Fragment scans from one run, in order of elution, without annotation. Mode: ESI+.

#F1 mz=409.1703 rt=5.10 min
409.170 [66]
370.878 [26]
357.224 [44]
353.226 [21]
352.862 [47]
350.874 [19]
340.222 [21]
339.215 [86]
334.856 [18]
328.388 [19]
322.211 [49]
321.206 [100]
316.843 [39]
292.896 [20]
279.805 [18]
274.898 [29]
272.205 [19]
272.070 [19]
237.098 [23]
201.074 [29]
183.074 [30]
49.985 [19]

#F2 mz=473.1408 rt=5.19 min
473.142 [100]
455.780 [5]
440.842 [6]
429.275 [10]
418.086 [12]
417.076 [23]
410.175 [23]
409.168 [58]
386.880 [6]
381.010 [5]
365.216 [5]
343.926 [6]
343.098 [5]
339.115 [5]
336.877 [5]
309.118 [7]
289.821 [5]
280.184 [5]
278.861 [5]
266.983 [8]
236.125 [5]
205.021 [9]

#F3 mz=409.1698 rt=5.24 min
409.170 [100]
392.869 [9]
370.877 [22]
368.876 [11]
357.224 [19]
352.865 [15]
350.896 [11]
340.221 [19]
339.218 [65]
334.856 [12]
322.219 [11]
321.206 [31]
316.844 [20]
266.152 [10]
258.111 [10]
239.081 [9]
232.942 [12]
214.944 [10]
205.121 [11]
176.141 [9]
121.097 [9]
54.981 [10]

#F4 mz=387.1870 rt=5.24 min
343.241 [8]
341.189 [12]
331.125 [44]
322.214 [13]
321.207 [14]
316.869 [13]
312.365 [8]
279.100 [9]
275.065 [26]
269.909 [9]
256.187 [9]
251.898 [9]
231.073 [20]
227.039 [11]
205.078 [12]
181.023 [11]
175.012 [100]
159.117 [8]
155.090 [8]
134.937 [8]
132.090 [10]
79.900 [8]

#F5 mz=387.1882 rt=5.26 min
342.927 [8]
339.219 [8]
332.135 [9]
331.127 [32]
321.882 [8]
321.208 [9]
316.230 [11]
309.041 [8]
282.872 [10]
280.351 [8]
276.855 [8]
276.069 [11]
275.062 [20]
249.096 [10]
231.074 [16]
228.046 [10]
227.042 [24]
187.065 [12]
176.018 [12]
175.012 [100]
169.086 [9]
156.008 [8]

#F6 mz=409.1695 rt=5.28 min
409.169 [100]
368.878 [13]
358.229 [17]
357.220 [19]
353.427 [11]
350.867 [24]
341.234 [13]
340.217 [13]
339.215 [51]
336.103 [10]
334.855 [12]
333.872 [11]
322.210 [32]
321.206 [27]
316.853 [12]
310.203 [13]
290.902 [15]
280.161 [10]
274.885 [12]
270.037 [11]
254.106 [12]
132.996 [11]

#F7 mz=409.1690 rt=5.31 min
409.167 [100]
370.874 [12]
358.775 [9]
357.226 [24]
352.878 [9]
340.222 [11]
339.217 [45]
335.207 [13]
335.135 [9]
334.852 [16]
332.866 [9]
331.209 [9]
327.038 [10]
322.206 [20]
321.204 [43]
313.209 [9]
291.137 [9]
285.144 [11]
281.047 [10]
253.218 [9]
241.944 [9]
214.003 [9]

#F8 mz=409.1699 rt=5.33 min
409.167 [100]
401.702 [8]
394.131 [10]
376.782 [8]
374.177 [8]
370.881 [9]
357.227 [15]
349.694 [7]
348.839 [6]
343.119 [7]
341.233 [10]
339.218 [37]
332.855 [7]
328.839 [6]
325.073 [9]
322.209 [9]
321.206 [24]
299.053 [6]
233.058 [6]
191.986 [6]
177.175 [7]
152.066 [7]

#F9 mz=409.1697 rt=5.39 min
409.169 [100]
380.374 [6]
370.875 [8]
359.250 [6]
357.226 [6]
352.867 [7]
340.217 [19]
339.215 [37]
332.859 [7]
323.218 [6]
322.214 [9]
321.206 [24]
316.021 [6]
314.853 [9]
309.116 [8]
293.899 [6]
292.903 [7]
290.899 [6]
274.892 [10]
272.044 [6]
270.897 [6]
211.063 [6]

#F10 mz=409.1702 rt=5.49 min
409.169 [100]
388.889 [6]
357.225 [6]
352.866 [13]
350.974 [6]
350.868 [8]
343.197 [4]
340.221 [11]
339.382 [4]
339.215 [28]
334.850 [5]
322.205 [10]
321.206 [18]
320.254 [4]
281.017 [4]
272.871 [7]
252.015 [4]
233.936 [5]
233.769 [5]
224.040 [5]
223.927 [4]
134.047 [4]

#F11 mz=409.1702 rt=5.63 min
409.169 [100]
383.873 [3]
370.878 [4]
359.241 [4]
357.229 [7]
352.863 [3]
340.222 [4]
339.214 [12]
322.207 [3]
321.205 [14]
314.848 [3]
309.930 [2]
302.863 [2]
299.914 [3]
298.053 [2]
290.041 [2]
289.124 [2]
263.042 [2]
229.115 [2]
219.176 [2]
212.881 [2]
211.060 [2]

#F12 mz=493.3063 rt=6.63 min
493.306 [100]
455.491 [7]
447.810 [6]
435.011 [6]
433.146 [6]
398.996 [8]
392.085 [6]
383.146 [6]
373.973 [7]
360.858 [6]
357.846 [6]
351.862 [7]
343.200 [6]
340.222 [6]
339.212 [10]
339.001 [6]
326.298 [6]
299.154 [9]
282.888 [6]
227.195 [7]
226.120 [7]
220.936 [6]

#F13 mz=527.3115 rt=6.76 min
527.314 [100]
501.849 [12]
461.885 [12]
461.133 [12]
457.174 [12]
426.827 [18]
417.810 [12]
399.806 [15]
394.902 [12]
387.244 [13]
382.259 [21]
381.259 [43]
377.300 [13]
369.180 [12]
357.185 [55]
354.310 [13]
354.220 [15]
348.234 [13]
328.666 [12]
320.884 [12]
292.897 [23]
211.126 [67]

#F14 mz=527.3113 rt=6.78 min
527.311 [100]
452.262 [14]
418.848 [12]
417.359 [12]
403.498 [14]
387.295 [13]
382.262 [33]
381.255 [69]
371.799 [12]
358.186 [15]
357.183 [96]
353.827 [12]
314.880 [12]
314.372 [12]
272.196 [22]
260.918 [12]
254.963 [13]
211.127 [61]
187.055 [14]
186.984 [12]
171.094 [12]
127.885 [13]

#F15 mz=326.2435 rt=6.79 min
326.243 [100]
324.229 [20]
296.222 [6]
287.068 [6]
283.015 [6]
273.871 [6]
269.913 [7]
260.176 [7]
250.942 [6]
226.114 [6]
225.113 [6]
199.091 [9]
198.088 [10]
185.082 [17]
183.061 [7]
173.078 [13]
172.073 [45]
159.065 [20]
158.057 [6]
144.924 [6]
127.041 [6]
60.045 [7]

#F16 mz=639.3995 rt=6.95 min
639.401 [100]
627.732 [12]
621.067 [12]
594.185 [11]
525.775 [12]
519.291 [13]
512.317 [12]
479.770 [13]
479.443 [11]
472.277 [14]
469.991 [14]
467.657 [14]
465.157 [11]
422.818 [11]
417.111 [12]
360.873 [12]
313.044 [12]
296.863 [13]
280.008 [16]
253.064 [11]
197.010 [12]
120.040 [11]

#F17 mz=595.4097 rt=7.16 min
593.465 [7]
532.877 [8]
500.803 [8]
481.479 [8]
467.291 [7]
439.311 [8]
426.749 [8]
413.455 [8]
408.962 [8]
391.845 [11]
371.834 [7]
361.807 [7]
327.229 [10]
325.230 [18]
314.210 [7]
295.173 [10]
294.171 [26]
293.166 [100]
293.064 [8]
279.975 [10]
262.140 [8]
191.034 [8]

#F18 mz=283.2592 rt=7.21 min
269.920 [11]
261.911 [12]
259.115 [11]
244.931 [12]
236.936 [12]
225.890 [11]
202.083 [20]
201.074 [11]
200.064 [17]
197.046 [12]
194.924 [16]
193.945 [13]
189.076 [12]
188.064 [11]
186.051 [100]
185.946 [12]
175.058 [47]
130.070 [11]
119.970 [11]
74.891 [11]
65.048 [11]
56.029 [11]

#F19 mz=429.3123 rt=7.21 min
429.310 [100]
407.001 [10]
397.840 [9]
380.347 [12]
353.883 [9]
343.108 [9]
324.353 [9]
318.938 [10]
315.392 [11]
313.019 [11]
311.288 [16]
303.181 [10]
298.885 [9]
280.161 [9]
274.883 [10]
268.734 [10]
260.169 [10]
244.926 [16]
198.083 [10]
184.201 [9]
140.002 [9]
63.023 [9]

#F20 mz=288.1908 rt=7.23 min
288.192 [100]
286.174 [27]
282.734 [7]
279.084 [6]
275.203 [7]
251.125 [7]
241.179 [6]
202.085 [10]
200.064 [12]
194.907 [6]
188.069 [30]
187.053 [7]
186.052 [44]
176.061 [11]
175.060 [63]
174.055 [14]
148.068 [6]
146.908 [6]
146.058 [31]
145.046 [7]
133.102 [6]
88.042 [7]

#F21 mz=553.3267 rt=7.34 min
553.329 [100]
511.817 [10]
495.299 [10]
486.810 [10]
464.368 [10]
437.083 [10]
408.274 [27]
407.268 [76]
393.192 [10]
389.262 [17]
358.185 [13]
357.182 [82]
357.082 [11]
338.379 [11]
327.186 [9]
293.165 [16]
270.181 [13]
217.119 [10]
211.128 [33]
197.110 [10]
187.057 [9]
169.046 [14]

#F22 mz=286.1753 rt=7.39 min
286.174 [49]
271.939 [10]
254.915 [8]
244.938 [8]
234.946 [11]
202.081 [20]
200.066 [12]
189.073 [18]
188.068 [18]
186.051 [55]
185.892 [8]
184.971 [8]
176.065 [20]
175.059 [100]
174.051 [15]
147.064 [12]
146.060 [20]
145.096 [8]
139.009 [8]
110.075 [8]
96.092 [8]
96.076 [8]

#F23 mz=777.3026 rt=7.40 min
586.063 [9]
517.093 [8]
515.080 [19]
477.802 [10]
466.085 [7]
465.077 [9]
464.077 [31]
463.080 [27]
462.484 [8]
459.064 [8]
439.047 [20]
424.029 [10]
423.031 [40]
422.037 [38]
421.034 [100]
406.006 [12]
405.002 [20]
288.019 [8]
247.069 [7]
227.141 [8]
210.177 [7]
154.070 [8]

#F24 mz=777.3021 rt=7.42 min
775.471 [10]
599.336 [9]
541.790 [10]
515.082 [13]
465.075 [15]
464.085 [24]
463.081 [37]
440.049 [12]
439.045 [12]
423.037 [35]
422.039 [25]
421.091 [10]
421.035 [100]
412.076 [10]
411.091 [9]
405.009 [35]
369.052 [9]
347.770 [10]
315.209 [9]
312.840 [10]
277.302 [11]
159.119 [10]

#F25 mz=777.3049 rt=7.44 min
516.070 [10]
515.080 [21]
505.134 [14]
465.081 [13]
464.081 [22]
463.082 [44]
457.069 [14]
446.028 [9]
441.034 [13]
440.040 [10]
439.050 [36]
425.021 [10]
424.029 [23]
423.028 [12]
422.039 [33]
421.034 [100]
420.902 [11]
406.000 [16]
405.007 [12]
332.993 [10]
274.969 [12]
272.855 [9]

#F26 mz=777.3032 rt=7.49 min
664.699 [8]
517.073 [8]
516.065 [18]
515.108 [8]
512.339 [8]
495.192 [9]
465.085 [17]
464.086 [20]
463.082 [42]
447.066 [9]
440.047 [12]
439.042 [24]
424.024 [21]
423.028 [44]
422.041 [43]
421.036 [100]
411.088 [8]
406.003 [13]
405.003 [34]
361.232 [10]
345.008 [16]
254.182 [8]

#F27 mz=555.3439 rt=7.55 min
555.342 [100]
489.090 [9]
411.327 [10]
411.292 [11]
410.295 [13]
409.289 [51]
408.865 [11]
385.215 [17]
364.001 [9]
359.183 [12]
358.198 [11]
357.185 [17]
336.293 [9]
329.890 [9]
290.150 [9]
270.184 [11]
239.156 [13]
211.127 [27]
190.029 [9]
169.044 [11]
155.004 [10]
151.921 [10]

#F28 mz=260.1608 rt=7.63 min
260.162 [100]
253.948 [18]
252.945 [14]
236.942 [23]
234.895 [11]
218.932 [19]
216.926 [12]
213.939 [11]
200.922 [12]
198.930 [13]
198.910 [17]
188.069 [14]
186.052 [17]
180.957 [11]
177.072 [13]
176.063 [19]
175.150 [11]
175.059 [97]
158.057 [19]
147.065 [21]
146.058 [16]
144.993 [12]

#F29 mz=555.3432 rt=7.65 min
555.342 [100]
553.365 [26]
467.107 [20]
457.318 [20]
452.144 [16]
425.833 [19]
410.285 [39]
409.811 [19]
409.285 [42]
385.218 [24]
379.835 [16]
357.178 [47]
349.355 [16]
343.049 [17]
330.880 [17]
295.353 [16]
239.159 [15]
214.912 [16]
211.131 [19]
193.079 [15]
122.058 [17]
116.968 [15]

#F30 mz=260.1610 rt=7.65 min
260.160 [100]
244.127 [11]
241.044 [17]
239.971 [14]
236.942 [23]
230.971 [11]
221.129 [12]
218.941 [13]
216.931 [15]
201.923 [23]
198.917 [11]
194.902 [11]
189.076 [16]
188.070 [15]
176.065 [26]
175.060 [96]
174.961 [12]
170.995 [11]
155.921 [12]
147.058 [18]
129.977 [13]
119.903 [11]

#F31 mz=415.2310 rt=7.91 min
413.316 [14]
349.227 [14]
342.887 [12]
339.214 [9]
332.215 [14]
331.212 [91]
314.204 [16]
313.271 [11]
313.199 [100]
298.204 [12]
297.200 [11]
296.352 [10]
296.197 [17]
295.190 [85]
292.908 [11]
223.007 [10]
217.251 [13]
203.104 [10]
176.999 [9]
112.988 [28]
98.087 [10]
90.979 [9]

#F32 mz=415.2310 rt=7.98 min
413.315 [70]
382.036 [12]
354.138 [12]
335.050 [13]
332.848 [14]
332.213 [13]
331.210 [51]
314.204 [18]
313.202 [100]
303.982 [12]
295.191 [78]
284.855 [13]
280.877 [11]
263.097 [12]
247.076 [15]
229.040 [13]
211.919 [14]
210.936 [12]
164.154 [12]
149.008 [11]
125.020 [11]
52.905 [11]

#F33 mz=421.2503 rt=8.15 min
421.250 [38]
419.279 [16]
419.202 [14]
376.165 [15]
361.230 [19]
349.218 [14]
305.374 [16]
231.939 [18]
179.081 [14]
171.067 [45]
157.098 [16]
155.059 [21]
154.055 [30]
153.051 [100]
147.113 [34]
135.044 [25]
133.100 [14]
128.976 [14]
126.061 [15]
125.055 [44]
103.045 [14]
97.071 [14]

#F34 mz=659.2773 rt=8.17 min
659.280 [100]
657.285 [8]
651.296 [8]
642.222 [8]
638.281 [7]
631.120 [7]
596.738 [7]
582.270 [9]
575.756 [7]
562.362 [8]
548.221 [8]
512.231 [7]
482.326 [7]
466.174 [7]
445.180 [7]
436.830 [8]
430.402 [7]
385.072 [7]
347.291 [7]
327.224 [7]
268.123 [10]
229.142 [7]

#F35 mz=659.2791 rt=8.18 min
659.279 [100]
656.459 [7]
617.231 [6]
607.554 [7]
599.487 [7]
565.810 [7]
557.781 [8]
553.871 [6]
491.777 [6]
464.514 [10]
457.786 [8]
421.743 [7]
399.811 [8]
372.244 [7]
351.127 [6]
344.019 [7]
309.206 [7]
301.145 [6]
251.182 [7]
245.029 [7]
204.122 [8]
175.092 [7]

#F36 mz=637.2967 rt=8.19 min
637.297 [48]
621.543 [6]
603.560 [8]
583.241 [20]
582.239 [34]
581.235 [100]
567.301 [6]
527.183 [7]
526.183 [8]
525.173 [18]
469.113 [6]
465.333 [7]
393.077 [16]
379.273 [7]
375.082 [6]
339.276 [6]
337.014 [10]
335.213 [10]
296.113 [7]
262.917 [6]
258.910 [7]
45.075 [6]

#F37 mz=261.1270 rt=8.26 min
246.126 [11]
242.969 [15]
235.954 [16]
235.932 [15]
234.128 [10]
223.115 [11]
218.934 [14]
202.087 [12]
200.924 [30]
197.898 [10]
176.063 [22]
175.060 [100]
174.895 [11]
172.058 [13]
167.044 [11]
163.090 [13]
160.044 [10]
159.049 [11]
147.064 [27]
146.057 [19]
133.058 [12]
50.009 [11]

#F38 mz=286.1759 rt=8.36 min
286.174 [98]
284.335 [12]
284.140 [11]
284.117 [11]
228.102 [12]
219.087 [11]
216.097 [14]
202.084 [26]
201.075 [15]
200.104 [10]
194.120 [10]
188.067 [33]
187.128 [13]
187.056 [47]
186.051 [52]
178.066 [11]
176.066 [11]
175.061 [100]
169.099 [10]
147.062 [10]
146.057 [11]
133.054 [11]

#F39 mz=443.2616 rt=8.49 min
414.831 [20]
402.839 [16]
365.076 [15]
359.242 [33]
348.178 [18]
343.082 [15]
342.237 [25]
342.158 [16]
341.229 [100]
339.212 [15]
327.290 [21]
325.217 [14]
324.215 [16]
323.221 [79]
322.325 [17]
318.892 [17]
299.187 [14]
285.067 [17]
264.137 [16]
216.893 [17]
208.921 [15]
169.127 [14]

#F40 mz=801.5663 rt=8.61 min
799.291 [11]
683.526 [6]
682.527 [8]
681.528 [6]
663.512 [9]
608.515 [6]
576.912 [9]
489.302 [9]
461.271 [15]
445.717 [7]
444.263 [21]
443.262 [100]
443.129 [5]
442.314 [6]
416.268 [9]
415.267 [6]
398.256 [5]
397.261 [7]
381.294 [5]
359.248 [13]
341.229 [5]
323.221 [12]

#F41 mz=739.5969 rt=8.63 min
737.466 [5]
676.340 [5]
601.422 [5]
531.400 [5]
453.185 [5]
437.749 [5]
403.314 [5]
385.229 [11]
383.308 [14]
382.298 [41]
381.294 [100]
378.781 [10]
378.286 [5]
371.366 [5]
368.149 [5]
357.740 [6]
321.397 [5]
319.912 [5]
299.969 [5]
219.173 [5]
191.997 [5]
171.873 [5]

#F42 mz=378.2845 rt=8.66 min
378.282 [57]
360.243 [46]
359.240 [62]
342.843 [37]
341.303 [57]
341.236 [78]
305.357 [41]
296.188 [35]
267.261 [57]
263.882 [38]
245.152 [86]
232.145 [44]
223.143 [39]
223.045 [100]
217.151 [37]
208.133 [37]
202.138 [35]
149.007 [60]
130.999 [36]
112.026 [73]
98.055 [38]
45.971 [35]

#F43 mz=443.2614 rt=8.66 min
441.349 [37]
379.254 [12]
377.248 [14]
360.248 [12]
359.239 [55]
352.694 [11]
345.992 [12]
342.233 [13]
341.230 [100]
324.221 [33]
323.949 [12]
323.219 [59]
313.192 [13]
307.728 [11]
287.753 [12]
240.054 [12]
227.189 [11]
185.131 [11]
137.016 [12]
115.003 [11]
114.967 [11]
112.991 [14]

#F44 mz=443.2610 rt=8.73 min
441.349 [100]
437.254 [17]
360.248 [14]
359.235 [14]
358.222 [13]
346.691 [14]
341.230 [33]
324.223 [21]
323.220 [25]
322.229 [15]
318.856 [14]
303.330 [13]
299.170 [13]
253.077 [15]
241.109 [13]
231.134 [13]
183.099 [13]
177.159 [14]
159.117 [15]
148.982 [14]
111.116 [18]
70.053 [16]

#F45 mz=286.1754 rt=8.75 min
286.176 [80]
284.331 [13]
270.338 [13]
265.805 [11]
260.731 [12]
219.075 [13]
202.086 [14]
200.109 [10]
200.068 [13]
190.125 [12]
188.066 [42]
187.053 [12]
186.051 [92]
176.064 [22]
175.060 [100]
162.048 [14]
147.068 [18]
146.059 [12]
128.122 [10]
112.056 [11]
101.004 [14]
97.016 [16]

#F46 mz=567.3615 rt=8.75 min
567.357 [12]
505.116 [14]
496.800 [12]
492.779 [12]
451.797 [12]
390.857 [13]
379.288 [12]
330.240 [14]
329.171 [36]
328.159 [22]
327.261 [12]
327.214 [12]
327.153 [66]
286.176 [13]
280.191 [13]
279.189 [38]
278.172 [33]
277.172 [100]
232.139 [11]
226.950 [22]
217.119 [14]
186.229 [13]

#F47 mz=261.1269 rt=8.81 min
248.111 [17]
247.107 [17]
237.102 [17]
232.930 [17]
230.928 [17]
216.103 [17]
198.128 [17]
189.070 [17]
188.065 [20]
176.059 [29]
175.060 [100]
175.016 [20]
170.112 [18]
149.011 [16]
147.071 [29]
146.059 [17]
140.097 [18]
135.055 [18]
112.987 [19]
108.967 [18]
60.930 [17]
56.017 [16]

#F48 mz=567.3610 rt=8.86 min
567.359 [10]
563.570 [5]
546.662 [5]
456.757 [5]
390.864 [5]
353.132 [5]
343.255 [6]
329.162 [5]
328.156 [9]
327.155 [54]
322.861 [8]
291.126 [5]
279.175 [5]
278.176 [18]
277.173 [100]
274.929 [5]
250.791 [6]
246.791 [5]
212.070 [5]
162.043 [5]
158.963 [5]
122.111 [5]

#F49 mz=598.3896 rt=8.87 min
598.389 [100]
596.889 [12]
595.529 [13]
595.362 [16]
587.904 [13]
561.751 [17]
536.211 [15]
535.723 [14]
532.758 [12]
528.785 [14]
527.181 [13]
515.857 [12]
428.308 [15]
391.185 [13]
307.212 [13]
298.180 [17]
294.124 [14]
276.161 [15]
253.175 [13]
153.167 [15]
133.090 [16]
117.065 [12]

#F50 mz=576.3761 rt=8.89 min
576.381 [100]
573.401 [10]
569.136 [9]
528.805 [12]
511.322 [9]
510.774 [13]
481.811 [11]
478.860 [10]
460.841 [12]
399.385 [9]
314.739 [9]
298.156 [10]
280.195 [9]
277.223 [9]
240.125 [9]
227.150 [10]
226.213 [11]
186.123 [8]
173.077 [9]
166.089 [18]
161.132 [9]
133.086 [9]

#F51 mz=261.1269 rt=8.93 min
261.126 [16]
259.179 [14]
245.119 [14]
236.942 [14]
201.878 [15]
200.101 [13]
194.905 [18]
188.068 [25]
182.013 [17]
176.065 [49]
175.059 [100]
175.031 [15]
174.096 [15]
147.063 [32]
146.059 [20]
130.890 [13]
104.993 [20]
102.040 [16]
89.901 [15]
85.055 [14]
70.081 [14]
54.925 [17]

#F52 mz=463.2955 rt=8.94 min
463.296 [100]
460.139 [11]
443.335 [14]
413.241 [15]
398.344 [12]
381.325 [11]
355.832 [12]
353.181 [16]
352.153 [11]
351.171 [50]
351.101 [16]
327.229 [18]
321.206 [13]
316.948 [13]
310.095 [12]
296.887 [12]
256.904 [14]
168.977 [12]
157.051 [10]
143.131 [19]
139.849 [15]
86.987 [17]

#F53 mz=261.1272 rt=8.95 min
261.129 [10]
245.122 [17]
230.916 [9]
200.104 [10]
190.084 [8]
189.069 [15]
188.069 [33]
183.072 [9]
178.098 [11]
178.074 [9]
176.066 [13]
175.819 [11]
175.060 [100]
162.051 [9]
161.092 [10]
147.064 [19]
137.871 [10]
134.989 [10]
133.052 [11]
131.959 [10]
105.056 [10]
100.994 [9]

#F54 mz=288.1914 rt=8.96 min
288.191 [100]
286.175 [40]
266.083 [10]
262.185 [8]
222.907 [10]
219.096 [11]
202.080 [13]
196.140 [8]
190.086 [10]
189.075 [8]
188.068 [10]
187.052 [35]
186.051 [38]
184.066 [9]
176.066 [29]
175.920 [9]
175.057 [62]
172.967 [8]
150.076 [9]
147.066 [9]
146.060 [23]
119.066 [9]

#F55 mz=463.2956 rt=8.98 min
463.296 [100]
437.200 [10]
419.190 [10]
406.680 [15]
394.211 [12]
383.145 [11]
370.879 [11]
353.183 [14]
351.173 [34]
323.169 [14]
309.899 [11]
306.317 [14]
288.016 [13]
278.114 [15]
273.098 [14]
248.102 [9]
241.066 [12]
194.930 [13]
191.072 [16]
184.109 [12]
141.052 [36]
77.897 [9]

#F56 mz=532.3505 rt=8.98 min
532.352 [100]
530.323 [9]
530.131 [12]
529.503 [12]
498.482 [10]
491.221 [9]
481.802 [9]
470.807 [9]
465.303 [16]
465.226 [10]
463.291 [10]
462.232 [9]
410.339 [9]
397.107 [10]
396.489 [9]
395.104 [10]
364.290 [9]
262.926 [9]
210.110 [9]
205.132 [9]
167.172 [9]
144.080 [17]

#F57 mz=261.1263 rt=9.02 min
258.114 [10]
222.830 [9]
190.861 [8]
189.082 [8]
188.065 [17]
177.080 [11]
176.062 [35]
175.061 [100]
168.048 [9]
155.009 [12]
152.945 [8]
148.140 [10]
148.068 [8]
147.066 [15]
146.057 [9]
135.115 [7]
133.047 [8]
130.054 [9]
111.950 [8]
96.993 [8]
90.052 [10]
75.100 [9]

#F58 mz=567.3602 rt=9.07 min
565.358 [19]
564.355 [19]
536.986 [11]
532.873 [11]
329.149 [14]
328.156 [25]
327.155 [67]
327.099 [10]
313.181 [12]
278.174 [37]
277.173 [100]
267.264 [13]
230.125 [11]
226.947 [15]
217.101 [10]
209.076 [22]
207.060 [15]
198.078 [15]
181.045 [19]
179.071 [14]
158.962 [13]
95.876 [11]

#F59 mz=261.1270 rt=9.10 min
261.128 [30]
258.159 [23]
246.123 [19]
237.092 [19]
221.103 [17]
194.810 [18]
189.073 [19]
188.071 [20]
187.060 [16]
177.061 [16]
176.065 [27]
175.057 [100]
168.182 [15]
159.066 [17]
156.135 [19]
147.064 [27]
146.056 [20]
130.072 [19]
118.048 [15]
113.995 [15]
102.129 [18]
101.126 [16]

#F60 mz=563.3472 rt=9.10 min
563.345 [100]
561.456 [15]
561.384 [24]
561.013 [15]
560.389 [47]
504.333 [16]
503.324 [25]
477.324 [14]
453.252 [14]
451.222 [23]
449.254 [17]
448.251 [25]
391.205 [25]
288.917 [18]
257.089 [20]
237.252 [14]
233.231 [16]
197.077 [67]
183.169 [18]
179.065 [28]
158.960 [24]
144.075 [14]

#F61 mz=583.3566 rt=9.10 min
583.355 [100]
581.339 [11]
581.272 [9]
492.814 [8]
486.209 [8]
445.897 [8]
380.867 [10]
378.027 [8]
343.141 [8]
330.924 [9]
330.859 [8]
313.861 [8]
311.975 [8]
308.898 [8]
271.012 [11]
269.008 [12]
244.920 [8]
242.921 [8]
226.150 [8]
191.064 [8]
153.049 [8]
108.085 [8]

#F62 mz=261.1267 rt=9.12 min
261.125 [14]
259.128 [15]
248.122 [15]
233.957 [14]
196.998 [15]
189.076 [14]
188.064 [22]
187.063 [17]
186.049 [15]
177.066 [13]
176.062 [26]
175.061 [100]
172.076 [18]
161.044 [14]
158.067 [17]
149.011 [13]
147.066 [15]
140.045 [15]
137.990 [14]
133.049 [17]
111.033 [15]
104.051 [14]

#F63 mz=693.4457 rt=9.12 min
693.444 [100]
691.451 [7]
676.086 [5]
627.363 [5]
599.472 [4]
586.728 [5]
585.014 [5]
584.389 [4]
506.056 [5]
505.341 [5]
477.314 [6]
461.305 [5]
458.855 [5]
397.198 [5]
342.236 [5]
337.224 [4]
288.927 [5]
251.131 [5]
221.218 [5]
211.087 [8]
201.115 [6]
171.094 [4]

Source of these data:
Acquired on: maXis
Run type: blank
Method: maXis
Study: Pseudomonas aeruginosa clinic isolates crude extraction Dataset
